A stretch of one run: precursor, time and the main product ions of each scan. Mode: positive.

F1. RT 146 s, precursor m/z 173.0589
#M/Z;rel. int.
102.9457;100.0
126.9252;39.9
103.9416;38.1
107.0527;22.3
120.9522;21.0
104.9376;21.0
118.9189;19.4
142.9155;13.9
132.8672;12.5
168.1832;10.3
158.9459;8.7
120.1539;6.0
132.9349;5.8
127.0516;5.5
109.9214;4.9
146.8750;4.8

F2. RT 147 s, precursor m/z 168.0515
#M/Z;rel. int.
102.9456;100.0
102.9944;75.6
103.8687;17.1
136.9996;13.9
104.9403;13.0
142.9165;12.5
131.9566;10.7
112.1289;9.7

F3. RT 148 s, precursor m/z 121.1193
#M/Z;rel. int.
102.9444;100.0
104.9343;11.3
103.9401;7.3
103.0647;3.9
103.0117;3.5

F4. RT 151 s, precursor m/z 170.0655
#M/Z;rel. int.
102.9449;100.0
127.9288;36.6
142.0715;12.0
118.9157;11.6
134.8950;8.3
144.9213;6.8
142.9291;4.5
145.9230;4.3
144.9563;4.3
149.0265;3.0
128.0727;2.6

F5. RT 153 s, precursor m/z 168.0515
#M/Z;rel. int.
144.9240;100.0
104.9400;59.9
102.9414;53.3
118.9236;51.0
103.9428;41.2
130.9494;29.4
142.9308;24.8
134.9023;23.6
136.8970;15.4
108.8719;12.2
102.9813;12.2
113.0222;7.9

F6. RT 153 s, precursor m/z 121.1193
#M/Z;rel. int.
102.9441;100.0
107.0756;28.8
106.0626;22.0
103.9409;8.5
102.0466;3.9
103.9629;3.3
103.0640;3.2
103.0495;3.1

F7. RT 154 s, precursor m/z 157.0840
#M/Z;rel. int.
102.9437;100.0
103.9398;16.3
118.9213;12.8
117.9596;12.2
120.9536;11.6
130.9023;8.3
100.9896;5.7
104.9456;4.9
103.0653;3.0
133.8931;2.6
136.9046;2.4
143.9140;2.3

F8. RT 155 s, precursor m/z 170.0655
#M/Z;rel. int.
102.9412;100.0
104.9410;81.2
126.9360;23.8
116.1447;14.3
118.9226;9.4
142.9320;9.3
151.0613;6.3
159.0795;4.6
103.1110;4.6

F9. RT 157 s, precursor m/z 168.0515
#M/Z;rel. int.
104.9434;100.0
102.9435;99.3
136.8915;87.8
103.9409;61.1
103.9962;36.1
133.0259;32.8
121.9545;26.8
162.9147;21.4
118.9132;20.5
132.8973;12.1
160.8742;12.0
156.1960;10.3
119.0757;9.4

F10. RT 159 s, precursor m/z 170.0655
#M/Z;rel. int.
102.9417;100.0
142.9270;37.2
118.9204;33.2
143.9262;29.1
104.9397;18.2
126.9241;13.6
103.0678;4.0

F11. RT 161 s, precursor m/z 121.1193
#M/Z;rel. int.
102.9446;100.0
106.0645;33.2
103.9456;13.6
103.1067;7.7
107.0642;4.9
104.9435;4.9
103.0698;3.5
104.9969;3.4

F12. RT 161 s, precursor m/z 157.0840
#M/Z;rel. int.
102.9446;100.0
142.9219;37.1
115.0027;29.5
118.9233;23.5
103.9424;14.2
154.0293;5.7
121.1634;4.8
101.1380;4.6
138.0422;3.8
145.8356;3.2
127.1348;3.2

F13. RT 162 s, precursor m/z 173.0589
#M/Z;rel. int.
102.9424;100.0
143.9255;25.5
126.9252;22.4
103.9441;17.8
103.1352;14.5
118.9178;13.4
122.9374;11.9
108.9693;4.9
104.9400;4.6
103.0640;3.4
159.1218;3.0
104.0017;2.6

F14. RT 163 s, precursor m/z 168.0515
#M/Z;rel. int.
118.9218;100.0
102.9427;83.3
134.8943;79.2
103.0142;23.6
143.9142;19.3
100.9520;17.2
101.0217;10.6

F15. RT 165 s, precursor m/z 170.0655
#M/Z;rel. int.
102.9428;100.0
117.0582;22.0
103.9450;13.3
134.8925;10.5
119.0487;7.5
120.9507;5.4
103.0379;4.0
134.9269;3.5
158.9956;2.9
102.9976;2.7

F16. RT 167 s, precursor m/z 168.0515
#M/Z;rel. int.
142.9241;100.0
120.9502;59.9
143.9279;49.0
104.9403;39.6
105.0748;31.6
103.9384;26.8
135.8928;25.6
123.0774;19.6
102.9536;18.6
103.9698;15.1
108.0699;11.3
122.9575;10.0

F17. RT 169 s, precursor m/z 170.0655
#M/Z;rel. int.
102.9447;100.0
156.0831;20.0
144.9227;17.9
103.9934;16.5
143.9613;12.1
122.9125;8.0
130.9616;7.6
103.9384;7.1
102.9994;6.9
103.9646;3.5
103.0617;3.4
145.0654;2.5

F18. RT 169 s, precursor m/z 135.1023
#M/Z;rel. int.
102.9437;100.0
108.0781;51.2
104.9604;27.0
106.0649;21.4
107.0667;13.1
121.0874;7.9
125.0601;7.6
104.9995;6.1
104.9328;5.5
128.1200;4.4

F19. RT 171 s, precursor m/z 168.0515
#M/Z;rel. int.
102.9423;100.0
120.9534;84.3
100.9422;78.2
118.9227;70.3
144.9236;37.5
145.0527;16.5
103.1122;11.1
151.9689;11.0
128.0795;9.1
141.8961;9.1
141.1496;9.0
101.9992;8.9

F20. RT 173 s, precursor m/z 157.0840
#M/Z;rel. int.
102.9415;100.0
118.9131;13.3
133.8990;13.1
136.8868;11.9
134.8849;11.2
104.9417;10.4
103.9420;10.1
144.9153;9.6
142.9296;5.5
120.9500;4.9
100.1166;4.6
118.9465;3.3
103.0591;2.7

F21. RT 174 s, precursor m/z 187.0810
#M/Z;rel. int.
100.9578;100.0
102.9480;64.6
136.8928;22.2
144.9370;19.3
104.9409;15.0
102.0021;14.4
103.0052;10.7
130.9635;5.0
101.9602;4.3
121.9278;4.2
118.9238;4.1
103.0756;3.2
121.9594;2.8
101.0804;2.4
180.9594;2.3
103.9410;2.1
101.0314;2.1

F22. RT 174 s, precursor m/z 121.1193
#M/Z;rel. int.
102.9442;100.0
106.0662;43.7
103.9395;24.0
100.9883;11.8
104.0482;5.2
104.9438;4.0
103.0420;3.6

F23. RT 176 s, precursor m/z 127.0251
#M/Z;rel. int.
102.9424;100.0
115.7097;9.4
105.9666;6.9
105.7251;5.5
118.7896;5.4

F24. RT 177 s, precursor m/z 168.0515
#M/Z;rel. int.
102.9426;100.0
103.9438;38.7
101.9960;32.9
142.0613;24.4
103.9971;12.6
142.9232;10.9
118.9194;9.7
119.9955;4.7
111.9108;4.0
103.0175;4.0

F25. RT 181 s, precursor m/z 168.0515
#M/Z;rel. int.
103.9384;100.0
131.8998;61.2
102.9479;57.5
142.9271;45.8
100.9526;41.7
108.0815;39.6
104.9432;28.1
119.0372;22.9
120.9525;18.0
102.8607;16.2
110.9504;15.3
127.9439;11.8
104.0614;11.0
119.1459;10.8
155.8605;10.0
101.8646;10.0
103.9887;9.9

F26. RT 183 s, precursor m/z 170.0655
#M/Z;rel. int.
102.9424;100.0
118.9193;45.3
103.9410;29.9
142.9232;23.5
101.9594;21.8
116.0638;19.8
104.9339;15.8
114.9748;15.4
108.9640;12.3
116.9374;12.3
161.0780;9.2
130.9531;8.9
120.9520;5.4
118.0110;4.4
103.0696;4.3

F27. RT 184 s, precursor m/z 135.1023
#M/Z;rel. int.
102.9419;100.0
104.9543;16.2
126.8452;4.8
102.8955;3.9

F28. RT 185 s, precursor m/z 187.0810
#M/Z;rel. int.
100.9565;100.0
102.9483;26.4
100.0292;22.5
122.9459;17.0
145.9720;14.2
110.9636;14.1
131.9541;11.0
103.9538;10.9
144.0537;10.4
142.9231;9.0
106.9267;6.9
140.9299;6.3
104.9412;5.5
101.0219;5.5
101.0740;3.8
169.0146;3.4
185.1551;3.2
133.0737;3.2
178.9383;2.9
109.0109;2.6
122.1256;2.6

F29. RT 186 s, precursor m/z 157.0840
#M/Z;rel. int.
118.9205;100.0
102.9442;48.6
104.9404;34.0
103.9403;24.8
100.9599;23.6
120.0045;8.6
119.0519;6.7

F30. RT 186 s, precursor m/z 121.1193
#M/Z;rel. int.
106.0637;100.0
102.9420;82.5
103.0527;26.8
107.0706;10.4
106.1265;6.2
103.0903;5.2

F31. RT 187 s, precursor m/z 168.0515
#M/Z;rel. int.
102.9417;100.0
142.9206;78.4
160.9387;29.7
144.9152;23.9
128.0544;17.4
129.0140;14.1
130.9067;9.1
161.9225;8.8

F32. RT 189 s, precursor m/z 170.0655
#M/Z;rel. int.
102.9417;100.0
142.9125;27.5
105.0366;27.3
164.9136;14.8
156.1179;7.4
128.0777;6.8
148.0428;6.7

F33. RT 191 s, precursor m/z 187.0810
#M/Z;rel. int.
100.9559;100.0
102.9477;59.7
103.9452;37.2
104.9417;23.8
128.9307;21.8
142.9228;17.0
144.9287;14.3
112.9335;13.8
126.9541;13.1
159.8979;10.4
136.8987;8.6
101.0697;7.1
134.8982;6.0
177.1617;5.5
101.9975;5.2
103.0032;4.5
176.8733;3.4
105.0865;3.1
130.0250;2.8

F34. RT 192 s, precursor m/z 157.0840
#M/Z;rel. int.
115.0571;100.0
133.0304;57.8
120.9490;51.4
103.9502;43.7
118.9219;35.7
104.9392;33.2
102.9411;31.6
111.0308;27.2
106.0423;24.0
122.9372;18.7
101.9579;8.2
105.0102;7.1
100.8905;5.3
119.1135;5.3
122.9881;5.3

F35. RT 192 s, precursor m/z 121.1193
#M/Z;rel. int.
106.0667;100.0
102.9444;68.0
107.0677;64.4
100.9896;38.2
104.9418;36.8
106.1205;5.5
109.9514;4.4

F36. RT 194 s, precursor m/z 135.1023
#M/Z;rel. int.
102.9406;100.0
120.0799;29.7
107.8544;5.5
103.0594;3.7

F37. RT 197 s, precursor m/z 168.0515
#M/Z;rel. int.
102.9411;100.0
127.9308;20.8
142.9133;12.2
122.9144;12.0
118.9226;11.7
155.0540;11.0
112.9241;10.7
122.9426;5.4
110.9398;4.0

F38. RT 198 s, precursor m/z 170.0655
#M/Z;rel. int.
102.9440;100.0
127.0512;43.7
118.9207;30.9
162.9200;22.6
104.9458;17.5
112.9124;6.5
159.0066;4.8
151.9971;4.7
145.1873;4.2

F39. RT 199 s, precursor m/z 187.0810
#M/Z;rel. int.
100.9562;100.0
102.9491;71.9
103.9507;38.9
130.9305;36.1
144.9239;32.2
180.9014;30.5
101.9636;27.1
142.9285;21.0
118.9227;19.3
104.9360;16.3
100.9906;13.5
144.9740;13.5
101.1007;11.2
104.0136;11.1
102.0307;8.6
104.8846;8.5
158.8736;7.8
162.9194;7.7
128.9598;6.6
133.8985;5.7
101.0471;5.5
121.0927;4.5
112.8597;4.4
121.9561;4.2
143.9242;4.0
160.0479;3.8
136.0449;3.8
151.8701;3.5

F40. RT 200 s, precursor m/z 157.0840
#M/Z;rel. int.
102.9442;100.0
103.9419;33.9
100.9902;10.0
120.9438;8.0
126.9313;7.1
136.8926;6.9
103.9901;6.1
144.9189;4.3
118.9318;3.5
122.9432;3.4
104.0147;3.3
125.0281;2.7
103.8544;2.7
103.0674;2.5
103.0148;2.1
144.9876;2.1

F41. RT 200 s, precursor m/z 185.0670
#M/Z;rel. int.
102.9423;100.0
100.9563;69.7
144.9176;35.0
103.0122;33.3
103.9407;17.7
120.9563;16.5
144.9729;14.3
142.9258;13.4
142.9901;10.3
128.9271;8.8
122.9500;8.1
145.9235;7.1
111.0731;6.2
103.0658;5.8
154.9057;5.5
134.1087;4.8
143.0582;3.4
105.1125;3.1
101.0056;3.1
104.9430;2.6
101.0797;2.1

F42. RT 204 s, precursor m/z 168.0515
#M/Z;rel. int.
118.9227;100.0
102.9473;81.0
100.9605;75.6
142.9252;35.9
103.9389;28.7
127.0588;19.5
144.9210;17.0
129.9727;12.8
136.0843;9.1
115.8486;7.7
143.1253;7.6
119.9654;7.5

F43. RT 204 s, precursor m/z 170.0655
#M/Z;rel. int.
102.9437;100.0
142.9251;38.0
158.9022;37.3
120.1595;15.0
143.9273;14.0
138.9727;12.4
159.0641;6.2
128.1454;5.2
158.0262;4.7
143.1595;4.7
112.9002;4.7
118.8957;4.7
115.1371;4.2

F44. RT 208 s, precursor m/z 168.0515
#M/Z;rel. int.
100.9519;100.0
118.9200;67.2
128.0664;66.2
134.8949;34.2
160.9147;18.3
109.0704;17.7
102.0419;16.3
139.9296;15.1
159.9935;9.1

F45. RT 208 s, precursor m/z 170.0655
#M/Z;rel. int.
100.9497;100.0
102.9515;83.1
122.9425;62.6
129.9663;62.0
143.9256;40.1
154.0341;36.7
112.0747;11.6
118.9175;9.2
159.0183;7.8
162.9380;7.8
159.0868;6.2

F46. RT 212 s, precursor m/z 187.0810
#M/Z;rel. int.
100.9548;100.0
102.9548;72.5
160.9276;49.7
103.9539;40.2
126.9288;31.4
101.9568;26.3
119.9182;22.0
104.9406;21.8
142.9187;19.9
122.9368;18.9
121.9162;16.6
113.9604;15.3
130.9618;13.2
124.9757;11.9
113.0255;11.9
183.8734;10.3
116.9913;8.8
142.9667;8.7
108.9642;6.6
180.9281;6.2
161.0339;5.4
101.0275;5.2
155.0471;5.0
131.0383;5.0
103.0193;4.7
183.2378;4.6

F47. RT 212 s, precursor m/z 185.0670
#M/Z;rel. int.
100.9570;100.0
102.9454;57.4
126.9304;19.8
144.9236;18.5
142.9733;7.5
143.9736;6.7
118.9179;6.5
102.0878;6.3
103.0053;5.4
143.9226;5.3
122.9354;4.5
104.9319;4.0
151.8616;3.9
160.9847;3.8
101.9582;2.2
101.0802;2.1

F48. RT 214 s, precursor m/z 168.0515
#M/Z;rel. int.
116.0615;100.0
100.9329;66.7
147.9243;42.8
117.9620;32.0
136.9045;31.7
103.0157;29.1
154.1226;20.2
161.9164;16.9
144.9323;15.2
124.9696;11.8
104.9389;8.8

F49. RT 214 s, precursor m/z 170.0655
#M/Z;rel. int.
102.9408;100.0
164.8557;13.4
144.1760;12.6
103.9763;11.0
143.0023;10.8
164.8810;9.9
167.9111;9.8
150.8138;8.9

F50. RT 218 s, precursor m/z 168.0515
#M/Z;rel. int.
104.9978;100.0
136.8902;81.2
108.9639;72.7
126.9272;59.5
102.9475;54.9
160.9186;41.8
143.9255;27.9

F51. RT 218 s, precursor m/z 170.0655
#M/Z;rel. int.
102.9447;100.0
104.9406;52.0
120.9520;49.1
110.9734;30.6
160.1875;10.6
114.0222;10.3
106.0159;9.9
149.0265;8.9
142.9274;8.3

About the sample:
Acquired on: 6530 QTOF/MS
Run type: blank
Study: sildenafil citrate in vitro metabolism data at human, rat, mouse, monkey, dog microsome
Tags: sildenafil, liver microsome, metabolite, metabolism
MassIVE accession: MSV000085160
